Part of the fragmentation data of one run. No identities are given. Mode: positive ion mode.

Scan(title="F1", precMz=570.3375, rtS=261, peak_list=[
    (86.1058, 13),
    (104.1116, 17),
    (181.1292, 14),
    (184.0760, 100),
    (195.1435, 11),
    (234.9361, 13),
    (272.1393, 12),
    (277.0274, 12),
    (290.0132, 11),
    (324.2191, 10),
    (333.3452, 13),
    (372.9105, 10),
    (400.8142, 13),
    (418.1787, 14),
    (433.2096, 12),
    (452.2367, 13),
    (459.1731, 14),
    (549.0150, 14)
])

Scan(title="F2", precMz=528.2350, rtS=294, peak_list=[
    (127.0901, 14),
    (158.8007, 15),
    (166.0992, 12),
    (182.0883, 18),
    (184.0867, 13),
    (241.0570, 18),
    (256.0191, 14),
    (257.1303, 14),
    (269.1375, 12),
    (278.1360, 16),
    (294.0797, 18),
    (316.9022, 16),
    (321.0853, 13),
    (336.9299, 12),
    (375.1541, 100),
    (402.9904, 11),
    (406.9106, 14),
    (485.8137, 12)
])

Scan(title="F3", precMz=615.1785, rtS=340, peak_list=[
    (117.0968, 9),
    (196.1167, 5),
    (233.1784, 4),
    (241.0909, 5),
    (246.2292, 5),
    (372.2277, 5),
    (392.0636, 7),
    (392.2092, 4),
    (417.2119, 4),
    (439.2423, 5),
    (475.1731, 4),
    (510.7223, 4),
    (538.1519, 5),
    (556.1655, 5),
    (557.1653, 5),
    (572.2227, 4),
    (595.1150, 5),
    (615.1783, 100)
])

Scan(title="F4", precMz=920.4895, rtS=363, peak_list=[
    (222.0948, 68),
    (276.0956, 71),
    (292.9798, 76),
    (495.8152, 81),
    (549.5422, 77),
    (569.0797, 73),
    (609.1390, 94),
    (631.1420, 100),
    (654.0640, 69),
    (658.2228, 90),
    (709.9948, 79),
    (753.2629, 92),
    (792.5137, 71),
    (822.8668, 89),
    (837.0692, 95),
    (840.9846, 79),
    (888.4809, 71),
    (896.0754, 73)
])

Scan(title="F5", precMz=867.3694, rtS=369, peak_list=[
    (184.0732, 11),
    (239.2426, 6),
    (243.1013, 7),
    (285.1357, 6),
    (302.2174, 6),
    (327.1394, 7),
    (453.1652, 100),
    (453.2524, 7),
    (454.1694, 37),
    (455.1652, 25),
    (455.2033, 8),
    (530.8218, 5),
    (531.6328, 7),
    (543.2086, 6),
    (558.2669, 6),
    (605.5574, 5),
    (698.5782, 7),
    (725.7162, 7)
])

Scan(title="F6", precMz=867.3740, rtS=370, peak_list=[
    (195.1521, 5),
    (298.3426, 4),
    (298.8028, 4),
    (325.1365, 4),
    (335.9420, 5),
    (369.4221, 6),
    (437.1936, 8),
    (442.0844, 4),
    (452.7600, 5),
    (453.1646, 100),
    (454.1701, 17),
    (455.1614, 12),
    (456.1688, 7),
    (458.1732, 4),
    (586.0240, 4),
    (586.2069, 6),
    (697.3972, 4),
    (835.0057, 4)
])

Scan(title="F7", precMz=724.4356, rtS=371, peak_list=[
    (163.1358, 10),
    (164.9331, 7),
    (224.9030, 8),
    (265.2709, 7),
    (266.2658, 7),
    (279.1392, 7),
    (359.0088, 7),
    (381.1553, 7),
    (425.7414, 9),
    (437.1913, 100),
    (437.2617, 7),
    (438.1928, 23),
    (439.1971, 12),
    (440.2680, 8),
    (453.1602, 7),
    (455.1617, 7),
    (518.3519, 7),
    (679.2585, 7)
])

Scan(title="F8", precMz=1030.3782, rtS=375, peak_list=[
    (129.1103, 12),
    (140.0731, 11),
    (358.6998, 9),
    (437.1874, 16),
    (550.6654, 9),
    (569.4349, 12),
    (601.3433, 10),
    (614.1771, 16),
    (615.1744, 12),
    (615.2275, 11),
    (616.1757, 100),
    (616.7471, 10),
    (617.1803, 42),
    (618.1860, 14),
    (672.1738, 12),
    (811.0797, 9),
    (827.0798, 10),
    (941.1252, 10)
])

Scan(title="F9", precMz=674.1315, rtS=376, peak_list=[
    (309.1329, 8),
    (401.1373, 4),
    (437.1884, 5),
    (500.1669, 5),
    (521.1367, 6),
    (547.9993, 5),
    (557.1628, 6),
    (558.1541, 7),
    (594.1639, 6),
    (612.1874, 13),
    (614.1704, 9),
    (615.1721, 7),
    (616.1752, 100),
    (616.2542, 5),
    (616.3231, 5),
    (617.1755, 42),
    (638.1477, 5),
    (656.1659, 16)
])

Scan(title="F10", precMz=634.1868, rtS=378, peak_list=[
    (133.0726, 10),
    (165.0660, 9),
    (240.1015, 9),
    (315.1886, 10),
    (427.3100, 8),
    (559.1680, 12),
    (573.1417, 10),
    (589.1276, 10),
    (602.1877, 10),
    (603.2467, 12),
    (604.1650, 19),
    (615.1803, 13),
    (616.1729, 100),
    (617.0540, 10),
    (617.1769, 51),
    (617.3158, 9),
    (618.1785, 16),
    (629.2811, 13)
])

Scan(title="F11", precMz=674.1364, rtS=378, peak_list=[
    (521.1393, 5),
    (522.1521, 4),
    (540.1450, 3),
    (557.1615, 3),
    (558.1587, 3),
    (578.0682, 2),
    (579.1494, 3),
    (594.1771, 6),
    (595.1625, 4),
    (614.1823, 12),
    (615.1821, 5),
    (616.1757, 100),
    (617.1786, 31),
    (618.1833, 8),
    (634.1845, 2),
    (656.1669, 12),
    (657.1783, 4),
    (658.1851, 4)
])

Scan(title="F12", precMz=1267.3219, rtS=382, peak_list=[
    (204.8866, 4),
    (441.2944, 3),
    (485.3362, 3),
    (612.8384, 3),
    (614.1877, 7),
    (614.3600, 3),
    (615.1728, 10),
    (615.9948, 3),
    (616.1752, 100),
    (616.2620, 5),
    (617.1761, 40),
    (618.1780, 10),
    (634.1940, 4),
    (848.5873, 3),
    (905.0526, 4),
    (921.8446, 4),
    (1232.3798, 3),
    (1267.3387, 5)
])

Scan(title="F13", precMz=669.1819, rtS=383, peak_list=[
    (99.0488, 14),
    (308.7560, 10),
    (341.1522, 9),
    (356.3731, 10),
    (363.0386, 10),
    (496.1424, 10),
    (521.1460, 13),
    (562.8699, 11),
    (579.1481, 10),
    (604.2081, 10),
    (607.2021, 12),
    (614.1800, 31),
    (616.1729, 100),
    (617.1773, 60),
    (617.2813, 9),
    (618.1774, 17),
    (639.2769, 10),
    (667.1993, 10)
])

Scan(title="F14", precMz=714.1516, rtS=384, peak_list=[
    (111.0534, 9),
    (315.0402, 10),
    (399.1847, 9),
    (405.4084, 8),
    (411.1280, 8),
    (520.1412, 8),
    (563.6299, 8),
    (597.3386, 11),
    (614.1802, 16),
    (615.1916, 11),
    (616.1757, 100),
    (617.1772, 26),
    (630.8275, 8),
    (654.1657, 8),
    (688.1013, 18),
    (689.1121, 8),
    (689.1588, 8),
    (691.1458, 8)
])

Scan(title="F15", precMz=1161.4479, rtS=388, peak_list=[
    (330.1082, 5),
    (377.1794, 4),
    (574.9785, 4),
    (613.9010, 6),
    (614.1708, 8),
    (614.2951, 4),
    (614.3542, 5),
    (616.1733, 100),
    (617.1789, 54),
    (617.6845, 5),
    (618.1874, 12),
    (619.1854, 4),
    (634.1867, 10),
    (656.1719, 4),
    (657.1776, 5),
    (709.0507, 6),
    (801.1994, 7),
    (868.9922, 5)
])

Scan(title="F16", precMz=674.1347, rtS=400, peak_list=[
    (97.1080, 7),
    (104.1127, 7),
    (304.1454, 7),
    (521.1354, 20),
    (539.1544, 13),
    (557.1660, 17),
    (558.1637, 10),
    (594.1641, 14),
    (596.1727, 15),
    (612.1596, 8),
    (614.1733, 11),
    (615.1890, 8),
    (616.1752, 100),
    (617.1753, 59),
    (618.1835, 16),
    (634.1810, 7),
    (656.1633, 23),
    (657.1697, 10)
])

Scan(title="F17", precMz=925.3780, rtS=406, peak_list=[
    (275.1027, 11),
    (331.1830, 12),
    (393.2738, 13),
    (518.3051, 11),
    (614.1735, 15),
    (616.1741, 54),
    (617.1733, 23),
    (618.1824, 11),
    (624.2056, 15),
    (647.3666, 13),
    (656.1839, 11),
    (679.1510, 11),
    (747.4432, 13),
    (809.2509, 13),
    (810.5859, 11),
    (859.2195, 11),
    (922.0120, 100),
    (923.0046, 20)
])

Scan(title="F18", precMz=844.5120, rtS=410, peak_list=[
    (86.1041, 14),
    (104.1146, 13),
    (105.1150, 7),
    (184.0703, 8),
    (184.1003, 7),
    (276.7829, 9),
    (459.2456, 17),
    (460.2558, 7),
    (488.7539, 6),
    (518.3212, 100),
    (519.3195, 38),
    (520.1865, 6),
    (520.3237, 14),
    (561.2914, 6),
    (616.1901, 8),
    (625.2777, 6),
    (741.3674, 7),
    (767.2448, 7)
])

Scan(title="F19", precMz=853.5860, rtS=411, peak_list=[
    (104.1149, 22),
    (117.1001, 13),
    (146.9834, 9),
    (166.8380, 12),
    (234.1815, 9),
    (286.7933, 9),
    (291.2177, 10),
    (459.4594, 10),
    (478.3249, 10),
    (496.3318, 19),
    (497.3481, 12),
    (518.3241, 30),
    (519.3281, 31),
    (568.3310, 9),
    (593.1342, 10),
    (616.1791, 17),
    (682.3348, 11),
    (853.5842, 100)
])

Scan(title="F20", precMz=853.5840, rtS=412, peak_list=[
    (80.0045, 9),
    (105.1172, 11),
    (109.1120, 8),
    (118.1058, 8),
    (128.1209, 12),
    (350.2572, 10),
    (409.1838, 8),
    (416.2387, 10),
    (451.2938, 9),
    (459.2463, 15),
    (518.3229, 36),
    (537.3921, 8),
    (570.2899, 10),
    (604.2139, 8),
    (616.2029, 16),
    (617.1796, 8),
    (754.1366, 9),
    (853.5894, 100)
])

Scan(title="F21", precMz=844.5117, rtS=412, peak_list=[
    (103.9264, 17),
    (104.1137, 38),
    (117.0975, 25),
    (173.1327, 15),
    (184.0744, 17),
    (215.1326, 14),
    (295.1445, 19),
    (389.2079, 16),
    (459.2501, 31),
    (459.3317, 16),
    (493.2163, 16),
    (496.3317, 17),
    (518.3177, 100),
    (518.3959, 17),
    (518.5063, 15),
    (519.3262, 19),
    (616.1696, 17),
    (657.0062, 15)
])

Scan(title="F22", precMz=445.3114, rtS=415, peak_list=[
    (77.0509, 10),
    (127.0311, 11),
    (167.0536, 15),
    (167.0716, 9),
    (250.2381, 11),
    (267.1195, 11),
    (271.2058, 9),
    (271.2877, 10),
    (291.1317, 10),
    (314.1235, 10),
    (316.1490, 12),
    (344.1859, 10),
    (355.1436, 17),
    (359.2381, 11),
    (379.1709, 10),
    (383.1605, 10),
    (397.1379, 12),
    (445.3078, 100)
])

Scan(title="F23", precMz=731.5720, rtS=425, peak_list=[
    (104.1188, 13),
    (125.0058, 15),
    (184.0733, 32),
    (205.1941, 12),
    (266.2852, 21),
    (293.2791, 13),
    (339.2914, 100),
    (340.2929, 17),
    (342.4033, 12),
    (367.3213, 36),
    (368.3224, 13),
    (371.1739, 15),
    (392.2855, 21),
    (393.3048, 18),
    (394.3342, 12),
    (462.2883, 13),
    (589.5543, 16),
    (616.1624, 16)
])

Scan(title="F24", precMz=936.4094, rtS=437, peak_list=[
    (140.0730, 10),
    (204.0878, 9),
    (205.0942, 10),
    (264.2646, 11),
    (274.0873, 15),
    (292.1225, 13),
    (367.1556, 10),
    (397.2404, 11),
    (421.2288, 12),
    (422.2310, 11),
    (540.1871, 10),
    (593.3508, 11),
    (614.1909, 15),
    (616.1744, 100),
    (616.3386, 17),
    (617.1851, 34),
    (618.1926, 16),
    (656.1898, 14)
])

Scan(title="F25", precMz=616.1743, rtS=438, peak_list=[
    (140.0775, 4),
    (221.1473, 4),
    (264.2606, 3),
    (274.0952, 6),
    (279.0855, 3),
    (293.0675, 4),
    (315.7773, 3),
    (329.7543, 3),
    (349.2338, 3),
    (367.2772, 3),
    (489.9973, 3),
    (501.7629, 3),
    (555.1649, 5),
    (557.1617, 20),
    (558.1642, 9),
    (559.1759, 5),
    (614.1787, 8),
    (616.1752, 100)
])

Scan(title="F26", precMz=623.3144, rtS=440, peak_list=[
    (120.9720, 14),
    (177.1281, 15),
    (184.0754, 100),
    (184.1163, 14),
    (203.0550, 20),
    (265.0128, 25),
    (266.0094, 26),
    (283.0193, 27),
    (284.2971, 14),
    (296.2002, 14),
    (301.0123, 15),
    (341.2991, 22),
    (346.9608, 16),
    (348.1170, 17),
    (443.2480, 18),
    (461.2572, 22),
    (621.3977, 14),
    (623.3098, 42)
])

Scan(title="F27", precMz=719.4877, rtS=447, peak_list=[
    (104.1188, 15),
    (133.0885, 13),
    (173.0959, 13),
    (184.0774, 34),
    (221.1152, 16),
    (260.9054, 15),
    (268.1178, 18),
    (274.0909, 15),
    (343.1136, 13),
    (355.2447, 13),
    (365.2553, 15),
    (395.1739, 14),
    (482.3218, 13),
    (504.2427, 13),
    (546.3546, 14),
    (552.5051, 14),
    (653.8096, 14),
    (719.4915, 100)
])

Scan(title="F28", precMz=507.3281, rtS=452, peak_list=[
    (115.0797, 13),
    (133.1093, 16),
    (171.0689, 17),
    (172.1116, 15),
    (185.1403, 11),
    (231.1103, 12),
    (242.2842, 15),
    (247.1038, 12),
    (259.1267, 13),
    (315.0405, 12),
    (339.0976, 14),
    (381.2024, 14),
    (385.2338, 12),
    (411.2009, 12),
    (421.2204, 12),
    (451.2475, 12),
    (505.3555, 13),
    (507.3263, 100)
])

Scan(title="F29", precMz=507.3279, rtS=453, peak_list=[
    (103.0508, 15),
    (104.1149, 12),
    (117.1249, 11),
    (128.0512, 11),
    (139.0776, 12),
    (153.0157, 13),
    (155.0782, 20),
    (200.1095, 12),
    (217.0758, 16),
    (241.1283, 14),
    (261.1690, 12),
    (266.9671, 14),
    (293.1671, 10),
    (335.1448, 13),
    (336.2921, 10),
    (371.1820, 12),
    (447.2447, 13),
    (507.3316, 100)
])

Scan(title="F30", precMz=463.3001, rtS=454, peak_list=[
    (89.0670, 10),
    (127.0407, 11),
    (168.0465, 11),
    (182.9179, 10),
    (197.0139, 12),
    (199.0952, 26),
    (245.0451, 13),
    (283.8781, 11),
    (328.1394, 10),
    (342.2006, 10),
    (344.1706, 11),
    (344.2113, 10),
    (345.1893, 10),
    (351.1870, 12),
    (386.1729, 18),
    (392.0987, 10),
    (399.1920, 16),
    (463.2989, 100)
])

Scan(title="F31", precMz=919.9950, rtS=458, peak_list=[
    (204.0906, 74),
    (204.1307, 51),
    (274.0919, 100),
    (292.1028, 93),
    (293.1738, 48),
    (332.3592, 46),
    (454.1467, 68),
    (538.3784, 41),
    (548.5385, 67),
    (549.5773, 45),
    (616.1698, 45),
    (618.1801, 41),
    (657.2284, 92),
    (658.2446, 61),
    (659.2324, 48),
    (710.6093, 57),
    (820.2686, 40),
    (894.0059, 48)
])

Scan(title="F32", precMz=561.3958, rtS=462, peak_list=[
    (86.1041, 14),
    (120.0839, 13),
    (140.9095, 11),
    (153.0328, 13),
    (164.9325, 15),
    (173.1325, 13),
    (232.1356, 14),
    (262.1890, 12),
    (293.1726, 13),
    (294.1701, 12),
    (303.0752, 12),
    (365.2427, 13),
    (486.2302, 12),
    (502.3046, 12),
    (502.7798, 12),
    (541.4359, 12),
    (547.4006, 12),
    (561.3943, 100)
])

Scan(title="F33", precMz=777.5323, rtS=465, peak_list=[
    (131.0920, 9),
    (164.9231, 10),
    (173.0308, 9),
    (184.0739, 16),
    (206.9521, 10),
    (211.0587, 11),
    (339.2916, 9),
    (400.7594, 11),
    (416.2834, 11),
    (440.8360, 9),
    (534.3735, 9),
    (599.3376, 10),
    (634.9287, 9),
    (658.4135, 13),
    (689.8171, 11),
    (735.5325, 10),
    (745.0099, 9),
    (777.5333, 100)
])

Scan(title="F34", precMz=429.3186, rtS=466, peak_list=[
    (79.0687, 6),
    (88.9754, 8),
    (107.1012, 6),
    (108.0867, 7),
    (137.0667, 6),
    (139.0027, 7),
    (148.0894, 6),
    (182.1397, 6),
    (185.0945, 6),
    (254.9965, 7),
    (255.0346, 6),
    (321.2169, 6),
    (324.3187, 15),
    (325.3270, 7),
    (369.1935, 8),
    (372.1804, 6),
    (413.2757, 7),
    (429.3178, 100)
])

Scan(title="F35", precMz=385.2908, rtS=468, peak_list=[
    (93.0784, 4),
    (95.0969, 4),
    (105.0781, 4),
    (107.0884, 5),
    (135.1322, 4),
    (158.1022, 3),
    (178.1026, 4),
    (179.0642, 3),
    (215.9460, 3),
    (216.1388, 4),
    (217.0721, 3),
    (224.1399, 4),
    (237.2202, 3),
    (313.2213, 4),
    (324.3266, 28),
    (325.3333, 6),
    (375.3861, 3),
    (385.2908, 100)
])

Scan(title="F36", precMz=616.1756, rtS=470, peak_list=[
    (133.0917, 15),
    (144.0724, 11),
    (168.0700, 10),
    (177.1157, 23),
    (179.0435, 13),
    (186.0799, 20),
    (208.0724, 10),
    (254.1462, 11),
    (264.2724, 15),
    (315.2802, 10),
    (322.2433, 15),
    (343.2279, 14),
    (557.1647, 49),
    (558.1738, 23),
    (560.3596, 11),
    (579.1774, 12),
    (614.1815, 24),
    (616.1752, 100)
])

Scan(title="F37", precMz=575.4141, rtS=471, peak_list=[
    (98.9797, 13),
    (120.9962, 16),
    (145.0235, 13),
    (183.0688, 12),
    (186.1287, 14),
    (223.0973, 15),
    (277.2098, 11),
    (291.2404, 12),
    (295.1786, 10),
    (297.2446, 13),
    (298.2362, 11),
    (329.2139, 12),
    (340.9227, 11),
    (389.2548, 12),
    (416.2345, 13),
    (439.3261, 11),
    (491.3636, 11),
    (575.4092, 100)
])

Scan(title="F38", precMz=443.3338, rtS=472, peak_list=[
    (115.0648, 16),
    (116.9982, 11),
    (117.0820, 14),
    (142.9561, 12),
    (154.9422, 10),
    (161.1340, 13),
    (193.1168, 13),
    (194.1210, 13),
    (210.1126, 15),
    (212.1489, 13),
    (213.0822, 16),
    (215.0220, 14),
    (250.1033, 14),
    (257.9667, 12),
    (261.1210, 12),
    (273.0919, 11),
    (300.1896, 13),
    (443.3343, 100)
])

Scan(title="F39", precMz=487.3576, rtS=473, peak_list=[
    (86.1022, 7),
    (87.0435, 6),
    (158.9686, 7),
    (173.0802, 6),
    (184.0760, 7),
    (207.0634, 6),
    (216.1365, 6),
    (227.0844, 5),
    (240.0982, 6),
    (311.1324, 5),
    (365.2427, 7),
    (383.1683, 5),
    (427.2020, 6),
    (437.1911, 5),
    (444.7507, 6),
    (477.9984, 5),
    (485.7043, 5),
    (487.3585, 100)
])

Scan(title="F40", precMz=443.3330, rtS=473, peak_list=[
    (115.0582, 12),
    (126.9893, 9),
    (133.1046, 9),
    (149.0898, 9),
    (165.0608, 9),
    (178.0845, 12),
    (181.0278, 13),
    (184.0679, 9),
    (185.9903, 8),
    (189.0061, 9),
    (195.1160, 11),
    (205.1344, 12),
    (224.0274, 11),
    (287.2207, 10),
    (323.1752, 9),
    (340.2659, 10),
    (341.3852, 8),
    (443.3340, 100)
])

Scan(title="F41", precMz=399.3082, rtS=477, peak_list=[
    (87.0510, 12),
    (94.0785, 12),
    (109.1119, 11),
    (128.1141, 10),
    (133.0404, 9),
    (172.9581, 9),
    (184.0761, 9),
    (193.1441, 9),
    (200.0756, 9),
    (202.1730, 9),
    (215.1762, 8),
    (219.9464, 9),
    (221.0119, 8),
    (257.2293, 9),
    (296.3006, 13),
    (319.1819, 9),
    (368.7768, 9),
    (399.3083, 100)
])

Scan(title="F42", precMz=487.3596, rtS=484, peak_list=[
    (91.0609, 8),
    (107.0887, 10),
    (184.1407, 9),
    (203.1180, 8),
    (231.0798, 9),
    (243.1355, 7),
    (244.2060, 9),
    (284.9278, 9),
    (313.2503, 8),
    (324.1372, 8),
    (371.2430, 8),
    (387.2179, 7),
    (389.2429, 9),
    (401.2764, 13),
    (403.2859, 8),
    (431.0778, 8),
    (472.3739, 7),
    (487.3599, 100)
])

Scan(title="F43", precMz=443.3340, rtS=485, peak_list=[
    (81.0766, 6),
    (95.0664, 9),
    (135.9937, 7),
    (138.1066, 6),
    (144.8179, 7),
    (147.1269, 7),
    (163.1183, 6),
    (166.0970, 7),
    (172.9943, 6),
    (193.0146, 6),
    (213.0820, 8),
    (222.1514, 7),
    (242.1544, 6),
    (301.1444, 7),
    (361.1670, 6),
    (363.3198, 6),
    (399.2272, 6),
    (443.3350, 100)
])

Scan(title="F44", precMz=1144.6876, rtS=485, peak_list=[
    (124.0125, 10),
    (126.0305, 11),
    (185.1012, 43),
    (229.0883, 60),
    (230.0985, 100),
    (231.0892, 16),
    (232.0903, 10),
    (256.0769, 10),
    (274.0848, 10),
    (336.8503, 10),
    (357.1512, 10),
    (378.0731, 12),
    (426.9448, 13),
    (451.3364, 12),
    (726.4893, 10),
    (785.5964, 16),
    (1088.5737, 10),
    (1144.6982, 23)
])

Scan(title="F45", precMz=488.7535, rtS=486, peak_list=[
    (162.9711, 63),
    (165.0892, 69),
    (177.1180, 47),
    (182.9965, 71),
    (241.0390, 51),
    (270.9739, 57),
    (349.8409, 61),
    (355.9388, 49),
    (369.2202, 59),
    (376.1584, 53),
    (382.3406, 47),
    (407.3245, 71),
    (429.3015, 54),
    (435.0829, 57),
    (451.1759, 52),
    (469.3768, 48),
    (486.2880, 100),
    (487.1651, 58)
])

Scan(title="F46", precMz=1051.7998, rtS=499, peak_list=[
    (162.9581, 6),
    (247.2440, 5),
    (276.7068, 6),
    (302.6981, 5),
    (309.2733, 5),
    (332.8267, 5),
    (363.3152, 5),
    (423.0549, 5),
    (457.9390, 5),
    (459.9704, 5),
    (536.4426, 6),
    (537.3919, 100),
    (538.3954, 48),
    (538.4866, 10),
    (539.3994, 23),
    (539.4902, 5),
    (610.7490, 5),
    (890.8818, 5)
])

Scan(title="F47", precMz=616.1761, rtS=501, peak_list=[
    (102.0726, 17),
    (121.0334, 14),
    (124.9994, 17),
    (138.0634, 16),
    (196.0753, 14),
    (219.9142, 15),
    (233.2062, 18),
    (264.2726, 22),
    (274.0919, 21),
    (275.0945, 19),
    (301.1408, 18),
    (331.2200, 17),
    (497.3439, 15),
    (557.1682, 34),
    (558.1537, 32),
    (583.4194, 17),
    (614.1765, 16),
    (616.1758, 100)
])

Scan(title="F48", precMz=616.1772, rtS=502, peak_list=[
    (84.0527, 18),
    (144.0797, 13),
    (179.0383, 13),
    (186.0766, 16),
    (204.0883, 15),
    (247.1507, 16),
    (254.0703, 12),
    (256.0990, 15),
    (274.0833, 13),
    (292.1029, 16),
    (314.1274, 12),
    (358.1021, 15),
    (495.2979, 13),
    (512.3643, 14),
    (557.1618, 28),
    (558.1697, 32),
    (581.9894, 15),
    (616.1708, 100)
])

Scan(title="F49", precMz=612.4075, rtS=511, peak_list=[
    (85.8866, 22),
    (89.0765, 20),
    (117.0797, 20),
    (117.0969, 34),
    (122.0632, 23),
    (157.1094, 19),
    (175.1351, 19),
    (186.1245, 24),
    (233.1833, 18),
    (264.2703, 19),
    (280.1630, 20),
    (282.2747, 26),
    (433.3424, 19),
    (500.2734, 20),
    (548.5361, 18),
    (563.3635, 33),
    (601.9237, 19),
    (612.3995, 100)
])

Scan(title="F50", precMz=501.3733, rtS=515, peak_list=[
    (132.1066, 8),
    (151.0783, 8),
    (163.9976, 6),
    (165.0940, 12),
    (196.0724, 6),
    (221.0444, 6),
    (224.1406, 7),
    (231.1040, 6),
    (237.1322, 6),
    (240.9677, 6),
    (275.1089, 7),
    (296.0022, 7),
    (311.2869, 6),
    (313.1906, 6),
    (323.1610, 6),
    (333.1860, 5),
    (484.2862, 6),
    (501.3749, 100)
])

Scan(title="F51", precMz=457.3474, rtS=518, peak_list=[
    (89.8718, 3),
    (120.0904, 2),
    (121.0464, 3),
    (139.1223, 2),
    (141.0936, 2),
    (145.0186, 3),
    (170.0911, 3),
    (185.0968, 3),
    (201.1143, 3),
    (222.1480, 3),
    (241.1558, 4),
    (285.6832, 2),
    (307.2282, 3),
    (350.6624, 2),
    (446.0511, 2),
    (451.9565, 3),
    (455.7509, 3),
    (457.3486, 100)
])

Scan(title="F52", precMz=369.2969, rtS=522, peak_list=[
    (79.0657, 8),
    (81.0872, 10),
    (109.1090, 9),
    (133.1069, 7),
    (151.1600, 6),
    (163.0394, 7),
    (200.1094, 7),
    (209.0764, 5),
    (233.1544, 7),
    (233.8014, 8),
    (263.1805, 6),
    (268.2579, 7),
    (320.0916, 7),
    (324.3247, 58),
    (324.8786, 7),
    (325.3301, 11),
    (349.3195, 7),
    (369.2973, 100)
])

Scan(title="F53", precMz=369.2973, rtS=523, peak_list=[
    (69.0942, 12),
    (85.1111, 10),
    (91.0629, 12),
    (113.1389, 10),
    (137.1364, 9),
    (149.1384, 12),
    (155.1153, 11),
    (159.1191, 10),
    (163.0166, 11),
    (187.1525, 9),
    (229.0869, 11),
    (268.2669, 11),
    (294.2913, 10),
    (310.1867, 9),
    (313.1485, 10),
    (324.3227, 84),
    (325.3279, 9),
    (369.2940, 100)
])

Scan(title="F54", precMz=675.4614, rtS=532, peak_list=[
    (192.1397, 12),
    (243.1664, 15),
    (249.1323, 12),
    (283.2657, 12),
    (306.1622, 14),
    (329.1343, 13),
    (366.1865, 13),
    (380.2437, 12),
    (383.2071, 15),
    (423.2511, 12),
    (452.2439, 12),
    (496.3152, 14),
    (616.1697, 12),
    (616.3732, 27),
    (617.3912, 26),
    (672.4110, 12),
    (673.4799, 12),
    (675.4626, 100)
])

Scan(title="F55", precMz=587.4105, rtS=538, peak_list=[
    (148.0918, 15),
    (185.0837, 14),
    (201.1345, 14),
    (216.1424, 17),
    (218.1257, 15),
    (225.0793, 18),
    (243.1825, 15),
    (280.1508, 31),
    (281.1446, 21),
    (293.2083, 14),
    (339.1747, 16),
    (340.1823, 18),
    (358.2227, 17),
    (421.2594, 68),
    (422.2566, 36),
    (528.3228, 20),
    (585.3890, 30),
    (587.4139, 100)
])

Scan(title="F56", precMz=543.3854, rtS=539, peak_list=[
    (89.0654, 9),
    (127.0477, 9),
    (149.0827, 9),
    (161.0204, 8),
    (170.0939, 8),
    (174.0153, 8),
    (193.0890, 9),
    (194.0874, 9),
    (242.2811, 9),
    (293.1706, 9),
    (359.2954, 9),
    (360.2041, 8),
    (371.1591, 11),
    (386.1121, 10),
    (499.3629, 9),
    (500.2651, 10),
    (541.3956, 9),
    (543.3869, 100)
])

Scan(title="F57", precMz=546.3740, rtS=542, peak_list=[
    (77.0491, 12),
    (125.0658, 11),
    (173.9625, 10),
    (229.8575, 10),
    (235.1324, 12),
    (258.1526, 13),
    (288.1747, 11),
    (336.1842, 12),
    (358.1879, 11),
    (373.1909, 10),
    (378.2292, 13),
    (432.2050, 12),
    (434.2478, 45),
    (434.2881, 12),
    (489.3271, 13),
    (513.4302, 10),
    (544.3837, 23),
    (546.3736, 100)
])

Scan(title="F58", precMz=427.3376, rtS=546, peak_list=[
    (81.0800, 11),
    (98.0504, 11),
    (111.0491, 11),
    (111.1308, 9),
    (119.9858, 11),
    (121.1076, 12),
    (141.0770, 12),
    (156.0423, 9),
    (181.0491, 9),
    (198.1289, 9),
    (204.1078, 11),
    (209.0848, 9),
    (209.1193, 9),
    (311.2971, 10),
    (324.3209, 16),
    (347.3239, 9),
    (373.3215, 9),
    (427.3358, 100)
])

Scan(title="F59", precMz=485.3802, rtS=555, peak_list=[
    (131.0922, 17),
    (175.1106, 12),
    (179.0385, 11),
    (197.0872, 14),
    (200.1997, 14),
    (233.1214, 16),
    (235.0892, 11),
    (249.1863, 13),
    (269.0762, 13),
    (282.1368, 21),
    (285.0995, 13),
    (286.1510, 14),
    (305.1662, 11),
    (400.6921, 13),
    (444.3493, 14),
    (469.3770, 15),
    (476.0371, 16),
    (485.3815, 100)
])

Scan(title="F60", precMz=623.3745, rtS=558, peak_list=[
    (107.0909, 15),
    (124.0899, 15),
    (212.1083, 15),
    (221.0843, 22),
    (235.1307, 16),
    (239.0953, 50),
    (263.0987, 24),
    (287.9492, 14),
    (316.1565, 15),
    (331.2226, 16),
    (409.2523, 14),
    (452.3066, 22),
    (509.2349, 20),
    (563.3547, 21),
    (602.3978, 16),
    (620.3625, 15),
    (621.3681, 18),
    (623.3742, 100)
])

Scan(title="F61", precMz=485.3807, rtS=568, peak_list=[
    (142.0539, 7),
    (151.0843, 8),
    (179.0728, 9),
    (181.0733, 7),
    (185.1078, 11),
    (207.1208, 6),
    (228.2303, 6),
    (236.0926, 6),
    (248.0952, 6),
    (249.1169, 6),
    (325.0793, 6),
    (347.1835, 6),
    (348.1768, 8),
    (441.3618, 8),
    (460.3631, 6),
    (482.3677, 7),
    (483.3404, 6),
    (485.3761, 100)
])

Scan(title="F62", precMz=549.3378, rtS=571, peak_list=[
    (124.0564, 24),
    (139.0800, 30),
    (155.0741, 20),
    (166.0616, 15),
    (167.0728, 57),
    (183.0675, 60),
    (185.0819, 39),
    (225.0807, 20),
    (265.0659, 31),
    (376.1878, 23),
    (377.1902, 24),
    (379.2143, 19),
    (437.2111, 21),
    (439.2336, 39),
    (489.3221, 22),
    (491.3320, 30),
    (493.3302, 15),
    (549.3383, 100)
])

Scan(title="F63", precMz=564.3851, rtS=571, peak_list=[
    (156.0720, 35),
    (170.0936, 15),
    (205.1940, 13),
    (235.1129, 13),
    (258.1353, 21),
    (282.2813, 18),
    (310.3144, 21),
    (370.2569, 16),
    (371.2629, 28),
    (391.2177, 14),
    (392.2349, 21),
    (452.2617, 20),
    (482.3785, 42),
    (483.3817, 15),
    (504.3649, 100),
    (505.3581, 22),
    (562.3253, 17),
    (564.3828, 45)
])

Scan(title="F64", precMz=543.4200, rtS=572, peak_list=[
    (139.0804, 24),
    (153.1015, 12),
    (156.0713, 23),
    (165.0602, 13),
    (167.0780, 19),
    (183.0697, 50),
    (184.0732, 17),
    (185.0830, 15),
    (198.0841, 15),
    (201.1142, 12),
    (248.1700, 11),
    (256.2623, 10),
    (258.1346, 33),
    (284.2979, 11),
    (311.3005, 13),
    (370.2570, 17),
    (482.3842, 18),
    (543.4211, 100)
])

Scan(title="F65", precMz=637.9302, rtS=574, peak_list=[
    (87.0526, 55),
    (88.0741, 24),
    (117.0972, 24),
    (182.1156, 23),
    (200.1205, 35),
    (203.1345, 37),
    (204.1339, 24),
    (211.0999, 100),
    (229.1431, 27),
    (245.0958, 22),
    (334.1652, 28),
    (341.1876, 24),
    (353.3115, 24),
    (363.2744, 30),
    (634.4076, 23),
    (635.3748, 35),
    (635.4244, 37),
    (636.4037, 71)
])

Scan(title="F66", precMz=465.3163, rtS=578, peak_list=[
    (137.1338, 13),
    (165.0273, 11),
    (181.1372, 12),
    (182.0667, 11),
    (184.8854, 10),
    (228.9360, 14),
    (242.9988, 11),
    (244.8460, 12),
    (268.1565, 10),
    (275.1248, 13),
    (351.1778, 18),
    (353.2072, 16),
    (354.1903, 12),
    (403.2892, 12),
    (449.3691, 12),
    (463.3021, 26),
    (463.3568, 12),
    (465.3135, 100)
])

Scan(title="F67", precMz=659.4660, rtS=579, peak_list=[
    (127.0429, 11),
    (145.0544, 11),
    (227.1290, 10),
    (239.0856, 12),
    (312.3028, 9),
    (331.2000, 10),
    (335.2190, 12),
    (366.1887, 10),
    (368.2228, 15),
    (371.1581, 9),
    (380.0922, 9),
    (495.2578, 10),
    (501.5852, 10),
    (542.3589, 12),
    (546.2888, 12),
    (616.1722, 18),
    (656.4800, 11),
    (659.4655, 100)
])

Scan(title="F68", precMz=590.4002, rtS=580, peak_list=[
    (117.0989, 9),
    (133.1090, 13),
    (163.0747, 10),
    (177.0898, 9),
    (177.1308, 10),
    (197.1117, 9),
    (249.1228, 10),
    (250.1498, 11),
    (280.0065, 9),
    (308.2916, 12),
    (310.3069, 9),
    (327.0638, 9),
    (389.2621, 10),
    (478.2746, 38),
    (479.2861, 17),
    (588.3790, 12),
    (588.5389, 14),
    (590.4018, 100)
])

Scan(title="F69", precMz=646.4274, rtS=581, peak_list=[
    (205.0901, 4),
    (216.1003, 4),
    (223.1002, 6),
    (234.1496, 13),
    (241.1078, 14),
    (262.1452, 6),
    (280.1550, 12),
    (281.1580, 5),
    (283.1171, 4),
    (322.1687, 4),
    (474.2784, 12),
    (534.3062, 15),
    (586.4023, 15),
    (587.4122, 4),
    (589.3792, 7),
    (590.4020, 4),
    (644.4080, 10),
    (646.4278, 100)
])

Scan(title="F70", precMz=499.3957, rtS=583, peak_list=[
    (85.1201, 11),
    (91.0627, 17),
    (123.1305, 12),
    (136.9407, 11),
    (225.1084, 12),
    (225.1353, 11),
    (241.1062, 17),
    (255.0497, 12),
    (257.2671, 19),
    (284.8099, 14),
    (427.3049, 12),
    (441.2106, 11),
    (455.3346, 11),
    (460.3963, 12),
    (465.1601, 12),
    (496.3058, 15),
    (497.2769, 11),
    (499.3955, 100)
])

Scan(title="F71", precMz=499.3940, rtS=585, peak_list=[
    (89.0689, 13),
    (140.0706, 10),
    (159.0862, 7),
    (184.0839, 10),
    (184.1405, 10),
    (219.1361, 7),
    (237.1178, 10),
    (279.1489, 7),
    (297.1314, 9),
    (314.2147, 8),
    (326.8552, 7),
    (331.2073, 8),
    (341.1241, 8),
    (368.3603, 8),
    (397.3118, 10),
    (431.3497, 10),
    (497.5201, 9),
    (499.3949, 100)
])

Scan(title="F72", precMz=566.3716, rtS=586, peak_list=[
    (135.0828, 38),
    (151.0779, 40),
    (153.0967, 96),
    (163.0832, 27),
    (181.0905, 96),
    (182.0936, 52),
    (197.0857, 38),
    (198.0841, 29),
    (199.0958, 32),
    (234.1543, 27),
    (281.1319, 33),
    (298.1634, 35),
    (412.0430, 27),
    (505.3468, 67),
    (506.3632, 29),
    (563.3489, 41),
    (564.3544, 100),
    (566.3749, 49)
])

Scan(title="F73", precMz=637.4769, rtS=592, peak_list=[
    (223.1475, 23),
    (251.1387, 24),
    (269.1523, 19),
    (311.1622, 34),
    (317.1868, 52),
    (335.1968, 51),
    (353.2112, 37),
    (363.2623, 35),
    (365.2025, 19),
    (381.2763, 53),
    (395.2855, 24),
    (413.2668, 30),
    (423.2802, 28),
    (424.2936, 21),
    (441.2978, 28),
    (441.3410, 19),
    (477.3172, 100),
    (553.4241, 24)
])

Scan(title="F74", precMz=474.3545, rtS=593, peak_list=[
    (81.0782, 4),
    (95.0913, 5),
    (125.0658, 5),
    (125.0836, 4),
    (153.0568, 7),
    (189.0169, 4),
    (232.1003, 5),
    (250.1044, 14),
    (251.1002, 4),
    (269.1406, 4),
    (362.2279, 65),
    (363.2309, 13),
    (364.2194, 5),
    (365.1947, 7),
    (414.2653, 4),
    (471.3310, 6),
    (472.3275, 8),
    (474.3543, 100)
])

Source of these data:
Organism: Mus musculus
Acquired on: maXis
Preparation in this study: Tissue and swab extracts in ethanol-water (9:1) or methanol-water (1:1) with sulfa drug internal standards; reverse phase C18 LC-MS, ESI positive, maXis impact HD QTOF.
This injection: sex: female; genotype: germ free; health: healthy; method: extraction methanol-water (1:1); C18 positive ESI; extract: methanol-water (1:1)
Dataset: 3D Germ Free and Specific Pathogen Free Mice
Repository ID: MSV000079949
